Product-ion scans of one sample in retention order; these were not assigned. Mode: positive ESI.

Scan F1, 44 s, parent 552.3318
381.206	100
399.216	62
172.132	31
382.209	25
363.196	24
246.100	14
228.090	14
400.220	12
216.097	10
154.122	9
210.081	6
364.197	6

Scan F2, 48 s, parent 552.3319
381.206	100
399.216	65
172.133	31
363.195	23
382.209	22
216.096	22
400.219	18
228.089	16
246.101	16
154.122	13
210.080	7
364.188	6
383.208	4

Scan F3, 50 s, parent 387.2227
216.096	100
172.134	41
154.122	30
369.211	9
217.101	8
234.107	6
137.097	5
370.218	5

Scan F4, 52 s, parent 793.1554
172.133	100
154.122	21
173.136	11

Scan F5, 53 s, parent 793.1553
172.133	100
154.122	21
173.136	11

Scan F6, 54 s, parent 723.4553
399.217	100
381.206	70
382.212	21
552.327	20
400.221	16
172.133	12
378.150	10
216.097	9
553.334	8
356.168	7

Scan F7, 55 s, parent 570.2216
216.096	100
172.133	25
152.056	25
227.970	24
397.178	23
379.167	21
154.122	10
217.098	8
398.179	8
403.187	8
380.173	5
335.182	4

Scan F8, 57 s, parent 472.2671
172.133	100
154.123	57
173.137	10
137.093	8
155.125	7
155.105	5

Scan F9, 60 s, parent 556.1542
216.097	100
136.061	50
172.133	39
154.123	18
217.099	14
387.224	14
382.206	7
400.222	6
173.136	5
137.097	5

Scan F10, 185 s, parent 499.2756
86.097	100
136.075	100
89.060	98
133.086	92
110.072	92
215.138	85
155.071	79
302.135	76
137.059	71
120.081	70
187.106	67
347.094	56
497.249	55
84.081	54
201.120	54
87.045	54
154.122	54
129.102	52
111.043	49
338.150	49
171.111	47
143.117	46

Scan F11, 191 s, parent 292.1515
292.150	100
166.121	12
154.122	9
230.102	9
121.076	7
86.096	7
160.052	6
275.176	5
175.038	5
164.066	5
203.071	4
189.055	4
231.077	4
146.082	4
165.070	4
162.058	3
176.103	3
202.082	3
205.082	3

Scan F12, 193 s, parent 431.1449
192.080	100
194.096	47
220.075	27
237.101	22
193.084	17
195.099	9
86.096	5
238.103	5
221.079	5

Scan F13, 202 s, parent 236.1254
236.124	100
180.081	28
154.122	8
181.081	3
109.065	3

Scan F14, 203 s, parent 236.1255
236.125	100
180.080	35
146.059	6
107.058	5

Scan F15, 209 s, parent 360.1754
360.175	100
199.181	48
86.095	47
331.168	38
305.158	33
204.065	29
347.168	23
120.079	22
130.064	22
151.037	22
154.122	19
358.132	19
166.121	19
261.132	19
213.071	17
340.121	17
245.188	16
207.048	15
283.103	14
303.144	14
99.043	14
182.042	14

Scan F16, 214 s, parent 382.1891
382.186	100
154.124	36
303.142	27
349.179	26
180.100	24
375.199	22
116.073	19
261.131	18
380.181	18
347.173	15
86.097	15
364.189	15
120.078	14
166.086	14
291.095	14
166.123	14
288.137	14
177.111	14
208.134	14
72.080	13
210.081	13
225.086	13

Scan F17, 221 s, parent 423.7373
89.060	100
133.086	91
279.028	83
347.166	78
393.211	67
180.138	59
180.102	56
99.045	54
375.202	54
261.132	53
421.233	48
301.116	48
349.180	48
305.156	47
391.193	45
120.082	44
86.097	43
250.143	39
87.043	36
154.122	35
155.072	34
280.029	34

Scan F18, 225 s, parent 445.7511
133.085	100
349.186	97
180.101	88
89.059	86
391.193	86
154.121	69
99.044	68
444.176	67
180.048	61
435.216	60
166.123	59
437.237	52
347.169	51
419.223	51
86.096	48
261.130	46
87.043	44
177.111	43
198.058	42
305.154	42
120.083	37
138.131	36

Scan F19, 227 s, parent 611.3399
611.338	100
470.265	69
345.181	61
486.260	47
471.269	22
487.264	14
346.184	14
344.174	6
608.316	6
166.086	5
609.323	4
343.165	4
472.272	3
393.211	3
608.819	3

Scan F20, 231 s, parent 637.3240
344.173	100
637.323	44
343.165	37
633.839	33
634.340	24
345.177	23
469.257	18
512.238	15
634.841	7
470.259	6
513.242	5

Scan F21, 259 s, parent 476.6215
180.101	100
303.171	31
181.106	11
124.076	11
89.060	7
304.171	5

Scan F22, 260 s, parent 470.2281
345.145	100
180.101	37
346.147	22
347.160	10
287.138	6
303.173	6
412.222	5

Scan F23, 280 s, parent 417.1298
277.022	100
290.031	15
278.024	15
261.998	15
370.136	14
230.027	9
112.076	9
279.016	9
401.246	8
276.014	8
140.106	7
166.122	7
401.300	5

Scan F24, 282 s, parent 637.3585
331.163	100
637.362	89
347.197	47
180.102	34
513.280	23
332.170	17
635.344	16
327.171	15
206.079	14
329.184	14
512.277	14
202.083	14
168.103	11
148.072	11
494.266	11
619.348	11
348.206	10
207.118	8
635.240	8
621.360	8
330.194	8
495.274	8

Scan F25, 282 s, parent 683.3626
266.102	100
194.117	45
319.200	35
303.172	32
391.188	21
180.103	16
168.103	13
293.185	12
304.176	12
681.314	10
126.092	9
129.101	9
681.275	9
120.079	9
301.192	9
220.096	8
681.409	8
393.195	8
84.084	8
390.151	7
222.111	7
268.106	7

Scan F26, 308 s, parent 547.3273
422.242	100
255.150	39
547.330	35
423.245	23
545.349	16
545.305	16
256.152	11
424.246	11
544.337	11
180.100	8
529.347	5
379.197	5
420.233	5
301.156	5
362.216	5
269.205	5
273.102	4
527.294	4
352.228	4
161.133	4
392.199	4

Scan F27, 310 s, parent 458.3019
180.101	100
367.238	23
181.105	14
280.142	10
162.111	10
413.241	10
107.084	9
166.121	9
301.153	9
302.162	8
138.090	7
171.119	6
284.177	6
367.302	5
369.258	5
167.062	5
173.136	5
287.177	5
455.249	5
268.181	4
285.180	4
385.308	4

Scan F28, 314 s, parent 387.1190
261.027	100
245.164	18
262.031	18
385.247	16
231.149	11
263.022	11
126.091	7
214.033	6
367.239	5
215.039	4

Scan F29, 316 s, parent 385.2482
261.027	100
385.246	46
355.238	24
383.229	20
245.162	14
229.106	10
262.030	10
367.243	8
230.112	6
231.146	6
246.002	6
368.243	5
232.132	5
263.023	4
356.239	4
214.033	4

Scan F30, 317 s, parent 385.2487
261.027	100
383.229	33
355.240	23
262.031	18
385.245	18
95.087	7
245.164	6
367.239	6
121.065	6
228.052	6
340.125	6
231.147	5
109.063	5
369.244	5
274.037	5
323.235	4
356.239	4

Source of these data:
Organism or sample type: Homo sapiens
Instrument: maXis
Study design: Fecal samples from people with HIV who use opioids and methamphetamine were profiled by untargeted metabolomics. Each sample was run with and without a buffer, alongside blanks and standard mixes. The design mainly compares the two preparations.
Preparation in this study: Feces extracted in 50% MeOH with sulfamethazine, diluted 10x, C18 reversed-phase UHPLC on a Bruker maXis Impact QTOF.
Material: feces
Extract: 50% methanol
Method: C18 RP-UHPLC, Bruker maXis Impact
Clinical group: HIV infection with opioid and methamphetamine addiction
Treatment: with buffer
Study: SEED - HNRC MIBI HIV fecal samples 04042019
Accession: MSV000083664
